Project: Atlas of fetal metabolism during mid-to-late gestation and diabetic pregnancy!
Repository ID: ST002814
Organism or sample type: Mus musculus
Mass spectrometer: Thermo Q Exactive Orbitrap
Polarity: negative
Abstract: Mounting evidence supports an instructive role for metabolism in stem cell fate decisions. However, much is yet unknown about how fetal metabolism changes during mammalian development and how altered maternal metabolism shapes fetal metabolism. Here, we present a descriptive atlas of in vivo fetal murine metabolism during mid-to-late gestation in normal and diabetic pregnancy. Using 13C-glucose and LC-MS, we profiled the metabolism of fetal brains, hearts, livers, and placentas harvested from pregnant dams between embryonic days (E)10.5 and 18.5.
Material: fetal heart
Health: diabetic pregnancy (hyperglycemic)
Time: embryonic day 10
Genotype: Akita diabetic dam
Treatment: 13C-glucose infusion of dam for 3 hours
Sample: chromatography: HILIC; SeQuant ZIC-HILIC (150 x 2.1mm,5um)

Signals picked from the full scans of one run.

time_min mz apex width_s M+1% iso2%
6.06 192.0509 3.4e5 29 7 -
6.06 179.0345 2.8e5 32 15 -
6.06 168.0772 1.8e5 25 - -
6.06 119.0340 1.7e5 41 - -
6.06 302.0180 1.2e5 32 - -
6.06 354.0322 1.1e5 22 - -
6.06 187.1082 1.1e5 25 - -
6.06 242.0415 8.6e4 19 - -
6.06 152.0205 5.8e4 29 - -
6.06 413.1368 5.2e4 22 - -
6.06 246.0222 4.8e4 29 - -
6.06 206.0665 4.7e4 28 - -
6.06 298.0606 4.6e4 32 - -
6.06 272.0451 3.7e4 25 - -
6.06 352.0647 3.0e4 16 - -
6.06 249.0618 2.7e4 22 - -
6.06 215.1034 2.5e4 22 - -
6.06 226.0389 2.4e4 16 - -
6.06 72.9919 2.2e4 51 - -
6.06 214.0332 2.2e4 12 - -
6.11 151.0603 3.6e5 26 7 -
6.11 132.0293 3.2e5 35 7 -
6.11 391.1550 2.9e5 23 16 -
6.11 383.1228 2.8e5 16 16 -
6.11 128.0092 1.8e5 29 - -
6.11 200.0231 1.7e5 23 - -
6.11 224.0401 1.5e5 32 - -
6.11 76.9689 1.5e5 591 - -
6.11 300.0397 1.2e5 48 - -
6.11 212.0231 1.2e5 26 - -
6.11 175.0720 6.6e4 25 - -
6.11 420.1450 6.3e4 32 - -
6.11 214.0720 5.1e4 29 - -
6.11 154.0249 5.0e4 35 - -
6.11 114.0682 4.7e4 28 - -
6.11 218.0222 4.6e4 19 - -
6.11 320.0795 3.6e4 19 - -
6.11 405.1047 3.5e4 13 - -
6.11 154.0137 3.5e4 32 - -
6.11 180.0744 3.3e4 16 - -
6.11 222.0440 3.2e4 19 - -
6.11 208.0822 3.1e4 19 - -
6.11 301.0216 3.1e4 32 - -
6.11 342.1201 2.8e4 35 - -
6.11 160.0607 2.6e4 47 - -
6.11 166.0220 2.5e4 149 - -
6.11 323.1102 2.5e4 13 - -
6.11 236.0241 2.3e4 19 - -
6.11 245.1033 2.3e4 48 - -
6.11 173.0197 2.2e4 16 - -
6.11 113.0598 1.9e4 51 - -
6.11 134.0463 1.8e4 44 - -
6.11 174.0401 1.6e4 35 - -
6.11 148.0607 1.6e4 29 - -
6.11 196.0282 1.5e4 16 - -
6.16 249.1265 3.2e5 16 - -
6.16 88.0393 2.3e5 23 - -
6.16 131.0453 2.0e5 26 - -
6.16 215.0922 1.5e5 26 - -
6.16 184.0375 1.4e5 23 - -
6.16 248.1300 8.0e4 16 - -
6.16 234.0790 7.9e4 19 - -
6.16 185.0812 7.9e4 29 - -
6.16 171.0769 7.8e4 29 - -
6.16 379.1181 7.0e4 19 - -
6.16 70.0287 7.0e4 23 - -
6.16 146.0620 6.0e4 26 - -
6.16 522.2456 5.4e4 16 - -
6.16 205.0824 5.1e4 23 - -
6.16 278.1055 5.1e4 19 - -
6.16 399.0971 4.3e4 16 - -
6.16 100.0394 4.2e4 38 - -
6.16 86.0236 4.2e4 35 - -
6.16 280.1212 4.1e4 19 - -
6.16 223.0437 3.6e4 29 - -
6.16 544.2282 3.6e4 13 - -
6.16 327.1037 3.3e4 13 - -
6.16 243.0875 2.9e4 96 - -
6.16 163.0393 2.9e4 23 - -
6.16 271.1087 2.8e4 13 - -
6.16 310.1302 2.3e4 60 - -
6.16 152.0345 1.9e4 64 - -
6.16 258.1826 1.8e4 19 - -
6.16 235.1213 1.6e4 32 - -
6.22 341.1719 3.8e5 19 15 -
6.22 162.0221 1.6e5 26 - -
6.22 270.0657 1.3e5 26 - -
6.22 96.9764 1.1e5 238 - -
6.22 363.1541 9.3e4 23 - -
6.22 180.0330 7.2e4 23 - -
6.22 118.0499 5.9e4 35 - -
6.22 162.0400 5.9e4 35 - -
6.22 323.0987 5.5e4 32 - -
6.22 160.0458 5.1e4 32 - -
6.22 381.2034 4.8e4 48 - -
6.22 135.0219 4.7e4 39 - -
6.22 120.0798 4.6e4 19 - -
6.22 339.1922 4.4e4 19 - -
6.22 304.0807 4.1e4 23 - -
6.22 552.2601 3.9e4 19 - -
6.22 114.0187 3.8e4 32 - -
6.22 120.0701 3.7e4 16 - -
6.22 174.0767 3.4e4 35 - -
6.22 159.0768 3.4e4 23 - -
6.22 201.0874 3.1e4 26 - -
6.22 176.0235 2.8e4 26 - -
6.22 120.0694 2.8e4 16 - -
6.22 105.9349 2.2e4 114 - -
6.22 247.0825 2.1e4 35 - -
6.22 263.0776 2.1e4 32 - -
6.22 141.0912 2.0e4 32 - -
6.22 180.0729 1.8e4 16 - -
6.22 160.9487 1.7e4 51 - -
6.27 252.1091 2.7e5 23 10 -
6.27 229.0481 2.1e5 23 - -
6.27 220.1189 1.5e5 26 - -
6.27 263.0936 1.3e5 22 - -
6.27 73.0283 1.2e5 29 - -
6.27 277.0866 1.0e5 23 - -
6.27 155.0202 9.8e4 26 - -
6.27 203.1034 8.0e4 22 - -
6.27 547.2082 7.8e4 29 31 -
6.27 99.0441 7.7e4 26 - -
6.27 159.0655 7.0e4 35 - -
6.27 336.0605 6.2e4 23 - -
6.27 502.2772 5.8e4 16 - -
6.27 199.1083 5.4e4 20 - -
6.27 145.0610 5.1e4 29 - -
6.27 83.0127 4.0e4 29 - -
6.27 167.0124 3.9e4 23 - -
6.27 241.0943 3.8e4 22 - -
6.27 193.0713 3.6e4 26 - -
6.27 368.1313 3.5e4 13 - -
6.27 178.1082 3.4e4 19 - -
6.27 244.1191 3.4e4 35 - -
6.27 204.0875 3.3e4 35 - -
6.27 326.0626 2.9e4 19 - -
6.27 524.2595 2.8e4 13 - -
6.27 268.1037 2.3e4 13 - -
6.27 172.9924 2.0e4 20 - -
6.27 142.0137 1.9e4 20 - -
6.27 166.0767 1.8e4 35 - -
6.33 417.1519 2.3e5 19 - -
6.33 308.1161 2.2e5 19 12 -
6.33 141.0160 1.5e5 26 - -
6.33 138.0390 1.4e5 23 - -
6.33 262.1299 1.3e5 19 - -
6.33 155.9930 1.1e5 42 - -
6.33 327.1598 1.0e5 29 - -
6.33 158.1178 1.0e5 26 - -
6.33 185.0062 9.5e4 26 - -
6.33 365.1373 7.5e4 19 - -
6.33 160.0971 6.8e4 26 - -
6.33 383.2036 5.8e4 19 - -
6.33 205.0713 5.7e4 26 - -
6.33 225.0379 5.7e4 19 - -
6.33 307.1201 5.3e4 22 - -
6.33 360.1306 4.4e4 16 - -
6.33 436.1224 4.2e4 26 - -
6.33 224.9990 3.9e4 26 - -
6.33 206.1029 3.5e4 22 - -
6.33 348.0873 3.5e4 22 - -
6.33 290.0687 3.4e4 29 - -
6.33 385.1461 3.0e4 26 - -
6.33 334.0813 2.8e4 16 - -
6.33 230.1033 2.5e4 22 - -
6.33 544.3092 2.2e4 13 - -
6.33 132.0657 2.1e4 23 - -
6.38 139.0424 2.6e5 26 - -
6.38 401.1239 1.7e5 16 - -
6.38 137.0356 8.4e4 23 - -
6.38 176.0559 7.4e4 29 - -
6.38 218.0668 5.6e4 26 - -
6.38 171.9995 5.3e4 26 - -
6.38 406.1834 4.5e4 19 - -
6.38 290.0886 3.8e4 26 - -
6.38 213.0773 3.2e4 67 - -
6.38 232.0650 3.0e4 19 - -
6.38 198.0764 2.8e4 29 - -
6.38 169.0499 2.7e4 29 - -
6.38 474.2092 2.6e4 16 - -
6.38 166.0172 2.4e4 32 - -
6.38 97.0260 2.3e4 16 - -
6.38 207.0507 2.2e4 45 - -
6.38 130.0137 2.0e4 23 - -
6.44 299.0735 1.7e5 23 - -
6.44 245.1144 1.5e5 26 11 -
6.44 410.1783 1.4e5 16 24 -
6.44 203.0922 1.4e5 23 - -
6.44 182.9361 1.1e5 36 - -
6.44 113.0234 1.1e5 26 - -
6.44 135.0452 7.3e4 29 - -
6.44 344.1021 7.0e4 13 - -
6.44 361.0074 6.9e4 19 - -
6.44 159.0403 6.7e4 26 - -
6.44 367.1053 6.5e4 13 - -
6.44 242.0515 5.4e4 19 - -
6.44 353.1568 4.6e4 23 - -
6.44 158.0452 4.4e4 26 - -
6.44 224.0561 4.4e4 26 - -
6.44 243.0276 3.5e4 19 - -
6.44 88.0029 3.3e4 29 - -
6.44 416.1415 3.0e4 22 - -
6.44 184.9538 3.0e4 49 - -
6.44 182.9770 2.9e4 130 - -
6.44 140.9773 2.1e4 48 - -
6.44 340.0513 2.0e4 13 - -
6.44 175.0242 1.9e4 22 - -
6.44 380.1007 1.9e4 16 - -
6.44 74.0236 1.6e4 16 - -
6.49 103.0026 3.3e5 35 - -
6.49 111.0189 1.4e5 29 - -
6.49 362.1032 1.1e5 19 - -
6.49 339.1410 7.7e4 23 - -
6.49 370.0994 7.2e4 19 - -
6.49 173.9570 4.2e4 48 - -
6.49 383.1144 3.6e4 16 - -
6.49 253.0931 3.2e4 23 - -
6.49 211.0392 3.2e4 19 - -
6.49 343.0885 3.2e4 13 - -
6.49 428.1042 3.0e4 13 - -
6.49 195.0745 2.8e4 16 - -
6.49 198.0382 2.1e4 13 - -
6.49 166.0304 1.9e4 39 - -
6.49 281.0881 1.8e4 16 - -
6.54 315.0934 2.0e5 22 17 -
6.54 190.0140 1.4e5 29 - -
6.54 400.1100 8.2e4 16 - -
6.54 182.8996 5.2e4 39 - -
6.54 153.0159 2.7e4 13 - -
6.54 156.9425 2.4e4 19 - -
6.60 102.0550 2.4e5 29 - -
6.60 323.0793 1.6e5 26 13 -
6.60 308.9955 1.6e5 20 - -
6.60 334.9918 1.2e5 29 - -
6.60 191.0557 9.9e4 29 - -
6.60 482.1283 5.5e4 16 - -
6.60 322.0830 4.7e4 19 - -
6.60 304.1018 4.3e4 22 - -
6.60 184.9334 3.7e4 64 - -
6.60 336.9896 3.6e4 16 - -
6.60 157.0124 3.3e4 33 - -
6.60 408.1104 3.2e4 13 - -
6.60 333.9954 2.9e4 26 - -
6.60 123.9011 2.8e4 137 - -
6.65 211.0010 1.8e5 23 - -
6.65 303.0586 1.1e5 13 - -
6.65 316.9811 1.1e5 32 - -
6.65 294.9919 6.0e4 23 - -
6.65 182.9976 5.6e4 70 - -
6.65 134.9885 5.2e4 26 - -
6.65 207.0294 5.1e4 41 - -
6.65 346.1178 3.7e4 13 - -
6.65 94.9919 3.5e4 99 - -
6.71 325.0949 3.5e5 19 13 -
6.71 279.0532 2.0e5 16 - -
6.71 142.9163 1.9e5 19 - -
6.71 140.9184 1.8e5 19 - -
6.71 418.1571 1.6e5 19 - -
6.71 214.7828 1.4e5 13 - -
6.71 216.7804 1.2e5 13 - -
6.71 192.9879 9.7e4 13 - -
6.71 122.0713 9.6e4 16 - -
6.71 166.0611 9.3e4 19 - -
6.71 324.0989 9.2e4 13 - -
6.71 135.0233 8.2e4 36 - -
6.71 332.8595 7.8e4 16 - -
6.71 271.0675 7.6e4 13 - -
6.71 183.0302 7.4e4 48 - -
6.71 248.9454 7.3e4 13 - -
6.71 426.1427 6.6e4 22 - -
6.71 403.5556 5.2e4 16 - -
6.71 196.0740 4.7e4 13 - -
6.71 345.1044 4.3e4 20 - -
6.71 480.1487 3.8e4 13 - -
6.71 808.1198 3.5e4 13 - -
6.71 271.1192 2.2e4 17 - -
6.76 214.9558 2.8e5 13 - -
6.76 216.9538 2.7e5 13 - -
6.76 317.1090 1.7e5 19 - -
6.76 135.0465 1.5e5 16 - -
6.76 172.8293 1.4e5 22 - -
6.76 406.1291 1.4e5 32 19 -
6.76 96.9779 1.0e5 19 - -
6.76 135.0248 9.8e4 19 - -
6.76 310.0784 8.9e4 26 - -
6.76 134.9864 8.5e4 22 - -
6.76 187.0914 7.9e4 22 - -
6.76 267.0184 7.8e4 13 - -
6.76 246.9474 7.3e4 13 - -
6.76 330.8617 7.0e4 16 - -
6.76 135.0509 7.0e4 19 - -
6.76 253.8838 5.3e4 16 - -
6.76 255.8817 5.0e4 16 - -
6.76 208.9497 4.8e4 13 - -
6.76 135.0359 4.7e4 36 - -
6.76 528.1700 4.6e4 16 - -
6.76 257.9985 4.4e4 19 - -
6.81 170.8326 3.0e5 22 - -
6.81 370.0638 3.0e5 22 - -
6.81 368.0661 2.9e5 19 - -
6.81 288.1399 2.7e5 28 - -
6.81 366.0499 2.4e5 19 - -
6.81 288.9931 2.4e5 12 22 102
6.81 168.8355 1.9e5 22 - -
6.81 376.0549 1.7e5 28 20 71
6.81 411.0830 1.4e5 19 - -
6.81 367.0535 1.3e5 19 - -
6.81 285.1296 1.1e5 28 - -
6.81 365.0562 9.3e4 16 - -
6.81 269.0155 8.9e4 22 - -
6.81 303.0022 8.8e4 22 - -
6.81 292.0049 8.2e4 25 - -
6.81 203.0557 8.2e4 28 - -
6.81 290.0070 8.0e4 22 - -
6.81 174.8283 6.2e4 28 - -
6.81 110.9747 6.0e4 25 - -
6.81 259.9964 5.5e4 16 - -
6.81 472.1844 5.5e4 13 - -
6.81 320.0771 5.4e4 19 - -
6.81 201.9905 4.8e4 16 - -
6.81 229.0715 4.7e4 28 - -
6.81 436.0107 3.6e4 19 - -
6.86 249.0624 2.2e5 15 - -
6.86 220.0579 2.1e5 15 - -
6.86 284.0495 2.0e5 15 - -
6.86 130.9563 1.5e5 25 - -
6.86 318.1616 1.2e5 12 - -
6.86 650.1388 1.0e5 21 - -
6.86 238.0072 1.0e5 16 - -
6.86 139.0140 9.0e4 28 - -
6.86 363.0230 8.8e4 19 - -
6.86 132.9534 7.3e4 21 - -
6.86 222.0557 7.2e4 16 - -
6.86 162.0764 7.1e4 28 - -
6.86 406.9027 6.3e4 19 - -
6.86 98.9539 6.1e4 24 - -
6.86 182.8245 5.6e4 16 - -
6.86 199.9925 5.1e4 12 - -
6.86 117.0295 5.0e4 18 - -
6.86 222.0654 4.7e4 16 - -
6.91 214.0486 3.7e5 12 - -
6.91 386.0933 3.4e5 15 - -
6.91 130.8882 3.2e5 12 - -
6.91 138.8744 2.9e5 22 - -
6.91 128.8911 2.8e5 12 - -
6.91 136.8765 2.7e5 15 - -
6.91 195.0099 2.6e5 15 - -
6.91 252.9416 2.5e5 12 - -
6.91 316.0806 2.3e5 15 - -
6.91 225.0653 2.2e5 18 - -
6.91 232.9244 2.1e5 15 - -
6.91 218.9406 2.1e5 24 - -
6.91 96.9583 2.0e5 15 - -
6.91 304.0162 2.0e5 18 - -
6.91 96.9793 1.9e5 22 - -
6.91 198.9538 1.9e5 15 - -
6.91 146.8658 1.8e5 15 - -
6.91 238.9607 1.8e5 18 - -
6.91 211.9310 1.7e5 18 - -
6.91 144.8688 1.7e5 15 - -
6.91 236.9630 1.7e5 18 - -
6.91 329.9228 1.7e5 15 - -
6.91 283.1142 1.6e5 15 - -
6.91 306.0133 1.6e5 21 - -
6.91 152.8828 1.5e5 21 - -
6.91 150.8857 1.4e5 21 - -
6.91 96.9210 1.4e5 21 - -
6.91 362.0287 1.3e5 18 - -
6.91 344.0923 1.3e5 15 - -
6.91 96.9713 1.3e5 28 - -
6.91 207.0678 1.2e5 12 - -
6.91 108.9009 1.1e5 24 - -
6.91 311.9124 1.1e5 15 - -
6.91 273.1017 1.0e5 18 - -
6.91 114.0298 9.7e4 15 - -
6.91 212.9281 9.7e4 12 - -
6.91 325.1102 9.0e4 15 - -
6.91 276.9318 9.0e4 15 - -
6.91 140.8715 8.9e4 22 - -
6.91 110.8978 8.7e4 21 - -
6.91 250.0505 8.5e4 15 - -
6.91 385.0972 8.4e4 12 - -
6.91 258.9212 8.3e4 18 - -
6.91 358.1258 7.6e4 22 - -
6.91 188.0924 7.2e4 24 - -
6.91 363.9715 7.1e4 19 - -
6.91 98.9918 7.1e4 18 - -
6.91 361.9746 6.3e4 21 - -
6.91 347.1029 6.2e4 15 - -
6.91 79.5243 5.8e4 12 - -
6.91 294.0833 5.7e4 37 - -
6.91 464.0708 5.5e4 12 - -
6.91 336.8989 5.3e4 19 - -
6.91 330.0196 5.2e4 19 - -
6.91 199.0607 4.8e4 34 - -
6.91 154.8799 4.5e4 19 - -
6.91 348.0873 4.5e4 15 - -
6.91 160.0243 4.5e4 89 - -
6.91 217.0048 4.0e4 25 - -
